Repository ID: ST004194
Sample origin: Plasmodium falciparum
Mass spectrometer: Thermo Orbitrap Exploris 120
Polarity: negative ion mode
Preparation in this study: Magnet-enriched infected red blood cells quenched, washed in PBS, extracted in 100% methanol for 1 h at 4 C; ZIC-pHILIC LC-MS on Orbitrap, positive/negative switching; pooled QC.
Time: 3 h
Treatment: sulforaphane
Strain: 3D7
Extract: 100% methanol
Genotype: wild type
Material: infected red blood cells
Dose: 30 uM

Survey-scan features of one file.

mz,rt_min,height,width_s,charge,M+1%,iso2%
758.498,2.39,8.3e5,15,1,41,-
786.530,2.41,4.6e6,39,1,48,-
697.292,2.41,2.3e6,10,1,38,8
782.498,2.41,1.6e6,15,1,47,-
788.546,2.41,1.6e6,63,-,-,-
861.551,2.41,1.1e6,24,1,50,-
760.514,2.42,1.5e6,27,1,34,-
339.200,2.42,1.1e6,23,1,19,-
325.184,2.46,1.5e6,25,1,20,-
311.169,2.49,1.4e6,29,1,20,-
514.324,2.52,1.9e6,16,1,26,-
840.540,2.52,8.7e5,39,-,-,-
511.304,2.53,2.2e6,33,-,-,-
329.249,2.67,9.3e5,34,-,-,-
283.207,2.68,1.2e6,30,1,22,-
842.556,2.70,2.9e6,43,-,-,-
239.129,2.70,1.5e6,22,1,14,-
285.222,2.70,1.4e6,38,1,26,-
483.273,2.70,8.3e5,28,-,-,-
845.575,2.71,1.5e6,49,-,-,-
536.505,2.71,1.5e6,55,-,-,-
661.506,2.71,1.4e6,42,1,48,-
277.217,2.71,1.4e6,34,1,20,-
762.508,2.71,1.1e6,52,-,-,-
311.296,2.71,1.1e6,26,1,24,-
305.249,2.71,9.8e5,41,1,21,-
659.490,2.71,8.8e5,27,-,-,-
279.233,2.73,5.9e6,40,-,-,-
309.171,2.73,9.2e5,22,1,21,-
293.176,2.76,2.4e7,23,1,19,1
199.170,2.76,3.0e6,24,1,14,-
253.217,2.76,1.1e6,34,-,-,-
283.264,2.79,2.5e7,35,1,19,-
281.249,2.79,2.3e7,47,1,19,-
868.572,2.79,2.0e6,43,-,-,-
269.249,2.79,1.6e6,29,-,-,-
236.105,2.79,1.5e6,23,-,-,-
280.236,2.79,1.1e6,35,-,-,-
221.155,2.79,9.2e5,23,-,-,-
818.556,2.80,8.4e6,52,-,-,-
738.509,2.80,4.0e6,55,1,39,-
844.572,2.80,3.0e6,51,-,-,-
712.493,2.80,1.9e6,56,-,-,-
816.540,2.80,1.3e6,41,-,-,-
843.559,2.82,1.5e6,42,-,-,-
870.587,2.82,1.3e6,49,1,57,-
793.542,2.82,9.1e5,46,-,-,-
255.233,2.83,3.7e7,33,1,16,-
229.181,2.83,5.0e6,20,1,13,-
736.493,2.83,2.2e6,52,1,52,-
303.233,2.85,2.5e6,43,-,-,-
301.217,2.85,2.1e6,33,-,-,-
663.521,2.85,1.9e6,50,1,47,-
869.575,2.85,1.0e6,41,-,-,-
821.575,2.88,1.3e7,65,-,-,-
764.525,2.88,3.2e6,55,1,46,8
792.539,2.88,1.9e6,52,-,-,-
299.202,2.88,1.7e6,25,1,20,-
241.217,2.88,9.4e5,28,1,19,-
819.559,2.90,3.8e6,50,-,-,-
820.571,2.93,2.8e7,64,-,-,-
846.587,2.93,5.3e6,51,-,-,-
91.175,2.93,1.3e6,51,-,-,-
806.556,2.93,1.2e6,47,1,49,18
673.482,2.93,8.3e5,108,-,-,-
713.496,2.93,8.0e5,52,-,-,-
823.581,2.93,7.7e5,46,-,-,-
834.587,2.96,9.7e5,154,-,-,-
157.123,2.99,9.6e6,18,-,-,-
822.578,3.00,3.6e6,51,-,-,-
847.591,3.00,2.6e6,51,-,-,-
794.556,3.02,3.4e6,83,-,-,-
637.505,3.02,1.4e6,126,-,-,-
171.139,3.05,1.4e6,23,1,12,-
763.561,3.06,2.7e6,48,1,46,-
740.524,3.09,2.0e6,55,1,52,-
158.127,3.09,8.1e5,17,-,-,-
714.509,3.11,3.7e6,53,1,41,-
766.541,3.11,1.6e6,133,1,48,-
795.559,3.11,1.4e6,82,1,29,-
742.540,3.12,2.2e6,152,-,-,-
750.546,3.14,9.3e5,46,1,48,-
143.108,3.18,3.6e6,14,-,-,-
716.524,3.21,5.0e6,152,1,41,10
208.061,3.28,1.1e6,8,1,9,-
242.176,3.29,1.8e6,8,1,14,-
129.092,3.35,2.7e6,5,1,7,-
677.497,3.37,4.3e6,15,1,38,8
739.496,3.37,2.0e6,9,1,39,11
713.474,3.37,1.2e6,15,1,38,32
313.119,3.38,1.2e6,5,1,16,-
112.986,3.38,1.1e6,60,-,-,-
451.329,3.40,3.4e7,5,1,26,3
487.306,3.40,1.9e7,5,1,26,30
513.329,3.40,1.1e7,5,-,-,-
514.324,3.40,7.5e6,5,1,25,5
634.321,3.40,6.9e6,4,1,29,5
115.076,3.40,4.8e6,4,1,6,-
597.387,3.40,2.6e6,5,1,28,-
729.521,3.40,2.6e6,6,1,34,6
237.124,3.40,1.7e6,5,1,15,-
178.051,3.40,1.1e6,4,-,-,-
298.190,3.40,9.5e5,3,-,-,-
238.072,3.40,8.8e5,5,-,-,-
498.257,3.40,8.6e5,3,-,-,-
371.219,3.41,4.5e7,5,1,20,2
528.268,3.41,8.7e6,4,1,23,4
185.106,3.41,2.6e6,4,2,17,-
474.236,3.41,1.4e6,4,1,20,-
391.151,3.41,1.0e6,4,-,-,-
225.161,3.43,8.2e6,15,1,13,-
75.009,4.17,4.8e6,8,-,-,-
75.009,4.22,6.7e6,7,-,-,-
644.599,4.22,7.9e5,87,1,50,-
91.022,4.28,1.6e6,14,-,-,-
75.009,4.34,1.0e7,7,-,-,-
646.615,4.43,1.7e6,90,1,45,-
744.556,4.43,1.3e6,108,1,44,-
75.009,4.46,1.3e7,6,-,-,-
91.022,4.48,1.5e6,24,1,2,-
75.009,4.54,1.5e7,5,-,-,-
75.009,4.67,2.1e7,16,-,-,-
75.009,4.75,2.2e7,5,-,-,-
75.009,4.86,2.7e7,8,-,-,-
91.022,4.92,1.3e6,31,-,-,-
75.009,4.95,2.7e7,4,-,-,-
75.009,4.99,2.8e7,4,-,-,-
75.009,5.15,3.1e7,10,-,-,-
75.009,5.24,3.1e7,6,1,2,-
91.022,5.36,1.1e6,4,-,-,-
75.009,5.39,3.1e7,13,-,-,-
75.009,5.53,2.9e7,7,-,-,-
91.022,5.54,1.3e6,16,-,-,-
75.009,5.57,2.8e7,4,-,-,-
114.936,5.57,7.9e5,5,-,-,-
75.009,5.60,2.6e7,4,-,-,-
114.936,5.64,8.8e5,4,-,-,-
305.216,5.65,2.9e6,90,-,-,-
182.989,5.70,1.6e6,26,-,-,-
114.936,5.71,9.9e5,5,-,-,-
227.202,5.80,2.9e6,56,1,15,-
292.203,5.80,1.1e6,70,-,-,-
114.936,5.80,1.1e6,6,-,-,-
75.009,5.82,2.1e7,5,-,-,-
182.989,5.82,2.0e6,7,-,-,-
238.108,5.83,9.3e5,54,-,-,-
293.176,5.85,1.2e7,67,1,18,-
277.184,5.85,1.0e7,89,1,15,4
291.200,5.85,6.9e6,89,-,-,-
236.105,5.85,8.6e5,64,-,-,-
75.009,5.86,1.9e7,11,-,-,-
182.989,5.94,2.3e6,8,-,-,-
399.250,5.99,1.9e6,56,1,21,-
179.989,6.02,1.7e6,26,-,-,-
810.530,6.03,2.8e6,67,1,48,16
786.530,6.03,2.7e6,57,1,49,-
182.989,6.03,2.6e6,5,-,-,-
788.545,6.05,3.0e6,47,1,43,-
114.936,6.05,1.7e6,15,-,-,-
760.514,6.05,9.9e5,54,1,47,-
848.603,6.06,5.2e6,23,-,-,-
836.544,6.06,7.6e5,62,1,45,-
763.561,6.09,9.4e6,16,1,43,11
791.592,6.09,9.3e5,16,1,50,-
112.986,6.11,3.1e6,36,1,2,-
849.606,6.11,2.6e6,22,-,-,-
114.936,6.11,1.7e6,6,-,-,-
116.934,6.11,9.6e5,27,-,-,-
871.655,6.11,8.0e5,16,-,-,-
873.671,6.12,5.9e6,16,1,49,-
181.991,6.12,1.6e6,4,-,-,-
847.655,6.12,1.2e6,14,1,48,-
735.530,6.12,1.0e6,12,1,45,-
729.521,6.14,1.6e7,8,1,37,8
487.306,6.14,1.4e7,7,1,28,31
743.537,6.14,1.1e7,8,1,38,8
757.552,6.14,4.2e6,8,1,40,8
745.513,6.14,9.8e5,5,1,48,-
399.188,6.14,9.4e5,6,-,-,-
451.329,6.15,2.1e8,5,1,26,3
385.234,6.15,6.6e7,5,1,21,3
513.329,6.15,6.6e7,5,1,21,2
181.992,6.15,2.9e7,3,-,-,-
185.075,6.15,2.0e7,4,1,2,-
634.329,6.15,1.4e7,4,1,30,5
192.083,6.15,1.2e7,4,2,16,-
237.125,6.15,9.4e6,5,1,11,-
611.403,6.15,5.2e6,4,1,30,6
199.090,6.15,3.2e6,5,-,-,-
371.157,6.15,3.0e6,5,1,23,9
584.357,6.15,2.3e6,5,1,38,-
242.176,6.15,2.2e6,5,-,-,-
837.571,6.15,1.7e6,4,1,41,-
110.025,6.15,1.2e6,3,-,-,-
193.080,6.15,1.2e6,4,-,-,-
713.474,6.15,1.0e6,48,1,46,-
689.461,6.15,9.8e5,4,-,-,-
154.087,6.15,8.2e5,4,-,-,-
225.161,6.17,9.6e7,4,1,13,1
677.497,6.17,9.2e7,5,1,39,9
739.498,6.17,5.3e7,4,1,39,9
178.067,6.17,2.6e7,4,2,14,-
121.030,6.17,2.0e7,4,-,-,-
524.300,6.17,8.4e6,5,1,26,-
522.284,6.17,7.5e6,5,1,24,-
391.285,6.17,7.2e6,5,1,27,-
599.321,6.17,5.8e6,4,1,32,6
75.278,6.17,4.4e6,5,-,-,-
115.076,6.17,3.7e6,4,-,-,-
357.141,6.17,3.7e6,4,-,-,-
527.345,6.17,3.2e6,4,1,24,-
82.167,6.17,2.6e6,4,-,-,-
452.279,6.17,2.5e6,4,1,27,-
517.319,6.17,2.4e6,4,-,-,-
753.514,6.17,2.4e6,4,-,-,-
179.065,6.17,2.3e6,4,-,-,-
101.061,6.17,2.3e6,3,-,-,-
524.326,6.17,2.1e6,4,2,61,-
313.120,6.17,2.0e6,3,-,-,-
480.310,6.17,2.0e6,4,1,19,-
556.326,6.17,1.7e6,5,1,34,-
615.239,6.17,1.7e6,5,1,33,67
186.073,6.17,1.6e6,4,-,-,-
75.390,6.17,1.6e6,5,-,-,-
571.289,6.17,1.6e6,4,-,-,-
411.243,6.17,1.5e6,3,-,-,-
91.022,6.17,1.5e6,34,-,-,-
597.305,6.17,1.3e6,4,-,-,-
171.066,6.17,1.3e6,4,-,-,-
371.059,6.17,1.3e6,4,-,-,-
404.235,6.17,1.2e6,4,-,-,-
520.268,6.17,1.2e6,4,-,-,-
860.497,6.17,1.2e6,4,-,-,-
83.050,6.17,1.1e6,3,-,-,-
183.987,6.17,1.0e6,3,-,-,-
531.335,6.17,1.0e6,3,2,50,-
544.268,6.17,9.0e5,3,-,-,-
82.279,6.17,8.4e5,5,-,-,-
965.666,6.17,8.1e5,4,1,52,-
187.061,6.17,8.1e5,5,-,-,-
478.294,6.17,7.9e5,5,-,-,-
159.066,6.17,7.6e5,3,-,-,-
353.049,6.18,2.8e7,4,1,22,-
528.268,6.18,1.4e7,4,1,23,-
133.087,6.18,1.4e7,4,-,-,-
75.009,6.18,1.3e7,5,-,-,-
805.386,6.18,8.9e6,4,1,42,9
474.236,6.18,6.5e6,4,1,22,-
597.387,6.18,1.6e6,4,-,-,-
138.056,6.20,2.5e6,5,-,-,-
380.257,6.20,1.1e6,5,1,24,-
514.324,6.21,7.1e6,106,1,28,5
75.009,6.26,1.3e7,7,1,2,1
94.981,6.32,1.0e6,15,-,-,-
91.022,6.41,1.4e6,24,-,-,-
75.009,6.49,7.4e6,8,-,-,-
308.125,6.49,8.6e5,20,-,-,-
75.009,6.53,4.9e6,13,-,-,-
94.981,6.55,1.1e6,12,-,-,-
91.022,6.76,1.4e6,9,1,3,-
94.981,6.76,1.1e6,22,-,-,-
195.033,7.10,1.4e6,16,1,6,5
166.054,7.17,1.5e6,81,-,-,-
94.981,7.17,1.3e6,23,-,-,-
91.022,7.26,1.7e6,23,-,-,-
371.219,7.30,4.0e6,23,1,17,2
94.981,7.40,1.3e6,10,-,-,-
91.022,7.48,1.4e6,5,-,-,-
609.318,7.51,8.0e5,46,1,28,6
89.024,7.52,1.3e6,79,-,-,-
94.981,7.54,1.2e6,5,-,-,-
916.599,7.58,1.5e6,46,-,-,-
267.066,7.58,7.7e5,17,1,10,5
128.035,7.61,9.6e5,9,-,-,-
89.024,7.63,1.5e6,5,-,-,-
128.035,7.71,1.7e6,5,-,-,-
415.183,7.75,2.3e6,18,1,18,-
91.022,7.75,1.4e6,16,1,4,5
164.072,7.75,1.2e6,5,-,-,-
76.604,7.75,8.3e5,24,-,-,-
89.024,7.77,4.6e6,7,-,-,-
915.596,7.77,2.8e6,46,-,-,-
653.282,7.77,2.7e6,17,1,28,4
128.035,7.83,2.9e6,7,-,-,-
164.072,7.83,1.8e6,10,1,9,-
623.333,7.84,8.2e5,77,1,30,7
89.024,7.86,1.7e7,7,-,-,-
76.604,7.86,8.7e5,4,-,-,-
89.024,7.89,2.2e7,4,-,-,-
689.428,7.95,1.8e7,73,-,-,-
497.172,7.95,9.2e5,38,1,19,13
76.604,7.95,8.8e5,9,-,-,-
535.290,7.96,1.2e6,15,1,26,29
89.024,7.98,3.4e7,4,-,-,-
187.042,7.99,1.0e6,13,1,6,-
485.192,8.01,1.4e6,15,1,21,4
89.024,8.02,3.3e7,5,1,3,-
135.031,8.02,2.8e6,7,1,6,-
89.024,8.05,3.3e7,9,1,3,-
76.604,8.11,7.7e5,10,-,-,-
128.035,8.15,1.5e7,19,-,-,-
237.081,8.24,7.8e5,13,-,-,-
237.083,8.25,1.8e6,15,-,-,-
237.091,8.28,3.0e8,24,1,8,4
475.190,8.28,4.5e7,28,1,18,8
130.087,8.28,5.8e6,14,1,6,-
76.604,8.28,8.8e5,15,-,-,-
299.092,8.28,7.7e5,21,-,-,-
690.431,8.30,6.5e6,73,-,-,-
238.089,8.31,1.2e6,23,-,-,-
237.084,8.33,2.4e6,11,-,-,-
237.098,8.33,2.2e6,19,-,-,-
713.289,8.33,1.8e6,34,1,30,-
951.388,8.36,1.2e6,32,-,-,-
94.981,8.45,1.4e6,55,-,-,-
259.130,8.45,1.4e6,18,1,10,-
91.022,8.45,1.3e6,44,-,-,-
691.434,8.45,1.2e6,72,-,-,-
76.604,8.47,9.0e5,7,-,-,-
497.229,8.50,1.3e6,17,1,23,-
146.046,8.54,2.6e6,7,-,-,-
89.024,8.56,3.7e6,29,-,-,-
166.054,8.56,9.8e5,20,-,-,-
448.179,8.57,1.5e6,14,1,15,3
620.272,8.57,1.4e6,9,1,29,4
146.046,8.59,3.0e6,5,1,4,-
277.184,8.63,1.8e6,29,1,15,-
130.087,8.65,6.6e6,15,1,5,-
225.161,8.65,4.3e6,29,1,12,-
382.173,8.65,2.8e6,12,1,17,2
94.981,8.65,1.8e6,30,-,-,-
513.329,8.65,1.7e6,25,-,-,-
291.200,8.65,1.2e6,27,1,14,5
487.306,8.66,3.6e6,24,1,26,32
451.329,8.69,5.6e6,25,1,26,4
729.521,8.78,3.8e6,25,1,43,-
166.054,8.78,1.8e6,28,-,-,-
743.537,8.80,2.4e6,25,-,-,-
171.066,8.80,1.4e6,16,1,10,-
569.265,8.80,1.0e6,14,1,34,6
757.552,8.80,1.0e6,25,-,-,-
744.540,8.86,1.0e6,25,1,23,4
185.093,8.91,9.1e5,16,1,9,-
332.146,8.92,1.9e6,15,1,14,-
694.193,8.95,7.8e5,26,1,31,-
152.535,9.00,9.3e5,6,-,-,-
94.981,9.07,1.6e6,10,-,-,-
152.535,9.07,1.5e6,10,-,-,-
203.082,9.07,1.4e6,19,-,-,-
483.105,9.09,4.7e7,17,1,21,13
306.076,9.09,3.2e7,17,1,11,4
967.217,9.10,3.2e6,16,1,46,32
91.022,9.15,1.2e6,8,-,-,-
577.328,9.17,9.9e5,19,-,-,-
94.981,9.29,1.7e6,19,-,-,-
166.054,9.29,1.5e6,10,-,-,-
514.325,9.32,2.9e7,32,1,27,4
740.493,9.32,4.1e6,18,1,40,9
166.054,9.39,1.7e6,14,-,-,-
89.024,9.47,2.2e6,8,-,-,-
245.114,9.50,8.0e5,16,1,11,-
743.537,9.52,2.1e6,50,-,-,-
116.072,9.52,2.0e6,5,-,-,-
569.265,9.55,2.3e6,4,-,-,-
89.024,9.56,2.1e6,97,-,-,-
166.054,9.56,1.7e6,5,-,-,-
513.329,9.58,1.8e6,53,-,-,-
451.329,9.59,5.8e6,55,1,25,4
487.306,9.59,4.0e6,47,1,25,32
94.981,9.59,2.1e6,12,-,-,-
116.072,9.61,3.6e6,8,1,5,-
94.981,9.65,2.0e6,6,-,-,-
91.022,9.70,1.8e6,24,-,-,-
290.088,9.70,1.4e6,18,1,12,-
729.521,9.74,3.2e6,51,1,41,-
744.540,9.74,9.3e5,49,-,-,-
87.009,9.74,8.1e5,22,-,-,-
757.552,9.76,8.8e5,50,1,46,-
116.929,9.76,8.5e5,6,-,-,-
177.040,9.80,4.4e6,21,1,6,-
114.056,9.80,1.7e6,13,-,-,-
253.086,9.82,1.0e6,16,1,8,-
629.377,9.84,1.5e6,22,1,34,7
245.043,9.85,1.1e6,16,1,8,-
94.981,9.94,2.1e6,16,-,-,-
287.052,9.99,1.3e6,16,-,-,-
94.981,10.02,2.4e6,11,-,-,-
570.268,10.03,8.9e5,5,-,-,-
383.114,10.05,2.1e6,15,1,12,-
325.115,10.05,1.7e6,15,1,12,-
305.045,10.05,1.1e6,37,-,-,-
135.030,10.09,3.5e6,18,-,-,-
376.136,10.09,8.3e5,13,-,-,-
180.067,10.12,3.5e6,14,1,9,-
166.054,10.12,1.0e6,13,-,-,-
179.056,10.16,7.2e6,9,-,-,-
191.056,10.16,7.9e5,16,1,8,-
569.265,10.19,3.0e6,4,1,31,6
116.929,10.19,1.8e6,4,-,-,-
194.906,10.19,1.1e6,4,-,-,-
